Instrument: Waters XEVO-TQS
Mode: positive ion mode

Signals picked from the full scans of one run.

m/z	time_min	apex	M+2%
179.098	0.74	1.8e6	-
143.511	0.75	3.9e6	-
96.916	0.75	3.0e6	-
131.735	0.75	2.6e6	-
130.134	0.77	3.2e6	-
184.283	0.77	3.0e6	-
165.913	0.77	1.9e6	-
182.811	0.79	3.6e6	-
144.600	0.79	3.2e6	-
56.016	0.79	3.1e6	-
278.434	0.80	2.8e6	-
200.284	0.80	2.7e6	-
256.737	0.80	2.3e6	-
155.992	0.80	2.3e6	-
182.683	0.82	3.9e6	-
129.814	0.82	3.1e6	-
144.792	0.84	3.4e6	-
84.563	0.84	2.7e6	-
112.661	0.84	2.6e6	-
60.625	0.84	2.6e6	-
170.714	0.84	2.4e6	-
161.945	0.84	2.3e6	-
115.413	0.84	1.8e6	-
74.642	0.85	2.8e6	-
118.357	0.85	2.5e6	-
130.774	0.87	2.4e6	-
144.664	0.87	2.1e6	-
218.974	0.89	3.6e6	-
131.094	0.89	2.9e6	-
130.710	0.89	2.3e6	-
131.927	0.89	2.2e6	-
143.832	0.90	3.7e6	-
144.024	0.90	3.0e6	-
256.673	0.90	3.0e6	-
131.159	0.90	2.2e6	-
148.440	0.92	3.6e6	-
144.728	0.92	3.5e6	-
85.139	0.92	3.0e6	-
160.409	0.92	2.8e6	-
112.789	0.92	2.8e6	-
